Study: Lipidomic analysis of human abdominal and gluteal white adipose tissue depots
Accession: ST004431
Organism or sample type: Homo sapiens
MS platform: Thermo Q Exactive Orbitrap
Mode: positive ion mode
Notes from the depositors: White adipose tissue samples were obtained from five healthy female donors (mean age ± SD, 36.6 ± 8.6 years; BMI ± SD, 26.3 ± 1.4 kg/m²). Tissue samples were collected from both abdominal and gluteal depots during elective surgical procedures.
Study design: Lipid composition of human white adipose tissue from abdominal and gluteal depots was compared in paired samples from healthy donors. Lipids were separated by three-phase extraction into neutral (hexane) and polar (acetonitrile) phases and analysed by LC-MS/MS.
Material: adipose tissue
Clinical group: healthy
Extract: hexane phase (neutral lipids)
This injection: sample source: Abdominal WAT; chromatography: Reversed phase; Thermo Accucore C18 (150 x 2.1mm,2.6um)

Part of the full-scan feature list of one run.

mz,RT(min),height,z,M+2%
1032.9913,27.29,4.6e5,1,-
468.3904,27.29,3.9e5,-,-
997.9151,27.29,3.6e5,1,-
1127.1066,27.29,2.4e5,1,-
1179.1381,27.29,2.2e5,1,-
637.3060,27.29,2.1e5,-,-
896.8814,27.29,1.8e5,1,-
1037.9463,27.29,1.6e5,1,-
889.8062,27.29,1.1e5,-,-
811.7585,27.29,7.8e4,-,-
566.5716,27.29,7.5e4,-,-
841.7272,27.29,7.3e4,-,-
1073.0226,27.34,8.0e5,1,29
286.9586,27.34,3.3e5,-,-
1077.9782,27.34,2.3e5,1,-
825.6957,27.34,2.1e5,-,-
1006.9754,27.34,8.6e4,-,-
419.8151,27.34,8.5e4,-,-
575.5043,27.34,8.3e4,-,-
871.7155,27.34,7.8e4,-,-
882.7614,27.38,1.1e6,-,-
331.0025,27.38,5.1e5,-,-
284.9617,27.38,3.3e5,-,-
1153.1221,27.38,2.8e5,1,43
976.9655,27.38,2.4e5,1,-
1175.1008,27.38,1.3e5,1,-
672.5266,27.38,8.0e4,-,-
361.8563,27.38,7.6e4,-,-
327.0784,27.43,1.6e6,-,-
329.0055,27.43,1.5e6,-,-
446.2755,27.43,1.4e6,-,-
438.3796,27.43,6.1e5,-,-
267.1959,27.43,5.3e5,-,-
424.3639,27.43,3.5e5,-,-
411.1727,27.43,1.7e5,-,-
870.8654,27.43,1.2e5,-,-
256.8212,27.47,8.5e4,-,-
334.8373,27.47,8.3e4,-,-
341.0941,27.47,8.0e4,-,-
585.5294,27.47,7.0e4,-,-
358.2010,27.47,6.6e4,-,-
337.2163,27.52,9.4e4,-,-
835.7612,27.52,6.5e4,-,-
774.2749,27.52,6.3e4,-,-
1047.0071,27.56,1.0e6,1,27
1051.9619,27.56,3.7e5,1,-
266.8500,27.56,8.5e4,-,-
293.8691,27.56,6.5e4,-,-
257.1364,27.61,7.4e4,-,-
432.2814,27.61,7.0e4,-,-
531.4091,27.61,6.5e4,-,-
388.3428,27.65,1.6e5,-,-
376.2700,27.65,1.4e5,-,-
263.0819,27.65,1.0e5,-,-
317.3054,27.65,6.1e4,-,-
281.8431,27.70,8.0e4,-,-
422.2905,27.70,6.6e4,-,-
869.7569,27.70,6.1e4,-,-
272.2588,27.75,6.7e5,-,-
328.0818,27.75,3.3e5,-,-
330.0089,27.75,1.8e5,-,-
363.1721,27.75,1.0e5,-,-
332.8403,27.75,9.2e4,-,-
283.8402,27.75,8.0e4,-,-
1061.0224,27.79,1.2e5,-,-
497.8317,27.79,9.1e4,-,-
1101.0534,27.83,2.0e5,1,-
1020.9907,27.83,1.7e5,1,-
767.6969,27.83,7.0e4,-,-
255.1959,27.83,5.6e4,-,-
433.3319,27.93,1.7e5,-,-
363.3110,27.93,9.5e4,-,-
476.3300,27.93,9.1e4,-,-
259.1908,27.97,1.6e5,-,-
269.2479,27.97,1.3e5,-,-
460.3642,27.97,8.5e4,-,-
267.2323,27.97,7.0e4,-,-
419.3162,28.02,7.4e5,-,-
280.1628,28.02,3.2e5,-,-
273.1853,28.02,2.7e5,-,-
612.1836,28.02,1.3e5,-,-
352.2467,28.02,6.9e4,-,-
416.3544,28.02,6.7e4,-,-
688.5219,28.02,6.6e4,-,-
601.4724,28.02,6.6e4,-,-
637.5609,28.02,6.4e4,-,-
269.1748,28.02,5.7e4,-,-
327.0085,28.06,1.6e6,-,-
1075.0383,28.06,2.9e5,1,-
275.2585,28.06,2.0e5,-,-
846.4859,28.06,8.6e4,-,-
480.3694,28.06,7.6e4,-,-
254.8242,28.06,5.6e4,-,-
647.3844,28.11,1.4e5,-,-
311.1270,28.11,6.9e4,-,-
415.1063,28.11,6.6e4,-,-
251.0471,28.15,7.4e5,-,-
429.8441,28.15,1.1e5,-,-
260.9493,28.15,8.8e4,-,-
593.5990,28.15,7.1e4,-,-
